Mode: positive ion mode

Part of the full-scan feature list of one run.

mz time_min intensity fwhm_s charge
613.164 1.84 3.4e2 3 -
292.982 1.84 3.3e2 7 -
289.974 1.84 3.0e2 7 -
215.979 1.84 7.9e2 8 -
307.079 1.84 6.3e2 3 2
171.991 1.84 4.9e2 7 1
182.082 1.84 4.2e2 6 1
408.000 1.84 3.5e2 6 1
165.057 1.84 2.1e2 6 -
101.023 1.85 3.8e2 7 1
268.105 1.93 3.7e2 4 1
121.064 1.94 5.2e2 7 1
507.995 1.95 6.5e2 4 1
210.063 1.95 2.6e2 3 -
160.081 1.95 2.5e2 4 1
372.116 1.95 2.4e2 5 1
132.097 2.00 9.1e2 9 -
342.144 2.11 2.2e2 4 1
180.089 2.12 2.6e2 4 1
342.142 2.12 2.5e2 5 1
245.932 2.15 4.9e2 5 1
382.937 2.15 2.9e2 5 -
145.958 2.15 2.5e2 17 -
124.984 2.16 2.3e2 5 -
141.999 2.16 1.3e3 4 -
338.929 2.16 1.2e3 5 1
384.936 2.16 8.0e2 5 1
243.934 2.16 6.1e2 6 -
112.015 2.16 4.7e2 6 -
381.931 2.16 4.5e2 4 -
142.360 2.16 2.6e2 4 -
144.008 2.16 2.4e2 5 -
292.944 2.16 2.3e2 4 -
240.467 2.16 2.1e2 4 -
538.131 2.25 1.7e3 4 1
286.141 2.27 2.2e2 6 -
439.064 2.30 2.3e2 4 1
522.011 2.33 3.1e2 4 -
226.072 2.33 4.0e2 5 1
210.076 2.35 3.0e2 4 -
120.076 2.49 9.8e2 3 -
167.091 2.49 4.0e2 4 1
121.085 2.49 2.4e2 4 -
166.077 2.49 1.3e3 2 -
240.052 2.49 3.1e2 3 -
385.107 2.51 9.3e2 7 1
520.987 2.51 7.3e2 8 1
146.062 2.51 5.6e2 9 1
223.055 2.51 5.6e2 8 -
517.980 2.51 2.6e2 8 -
384.118 2.58 4.6e2 3 -
433.031 2.58 2.3e2 5 -
178.090 2.60 4.4e2 3 1
161.065 2.60 2.6e2 3 -
220.118 2.64 6.4e2 3 -
220.084 2.77 4.4e2 5 1
723.135 2.77 2.3e2 4 1
540.021 2.77 2.1e2 5 1
536.026 2.78 1.4e3 5 1
400.146 2.78 1.2e3 3 1
238.092 2.78 1.1e3 3 1
188.109 2.78 8.2e2 4 1
534.029 2.78 4.3e2 5 1
456.070 2.78 3.6e2 5 1
294.014 2.78 3.4e2 4 1
1015.137 2.78 2.9e2 3 -
453.062 2.78 2.7e2 5 -
1017.132 2.78 2.1e2 3 -
192.140 2.81 8.7e2 3 1
335.112 2.85 3.2e2 3 1
437.025 2.91 6.3e2 3 1
288.001 2.91 4.6e2 4 1
246.976 2.91 4.4e2 4 1
773.225 2.99 2.6e2 3 1
485.123 3.00 7.6e2 3 1
478.985 3.02 3.4e2 5 -
477.982 3.04 1.8e3 5 1
475.984 3.04 2.2e2 6 -
324.095 3.04 5.9e2 4 1
342.106 3.04 5.9e2 4 1
180.052 3.04 5.3e2 4 1
162.042 3.04 3.7e2 4 1
481.979 3.04 2.7e2 5 -
395.020 3.04 2.5e2 5 1
132.049 3.04 2.1e2 4 -
802.136 3.07 4.1e2 3 1
188.061 3.15 1.5e3 2 -
206.103 3.15 3.6e2 3 -
413.144 3.15 2.1e2 3 1
307.171 3.19 2.0e2 4 1
445.066 3.21 2.2e2 3 1
278.035 3.21 2.3e2 3 -
115.965 3.24 3.5e2 66 -
100.509 3.26 3.1e2 65 -
550.042 3.28 1.4e3 3 1
234.100 3.28 4.6e2 8 -
470.086 3.28 3.3e2 3 1
798.141 3.28 2.6e2 4 1
801.147 3.28 2.5e2 3 1
554.038 3.28 2.3e2 2 -
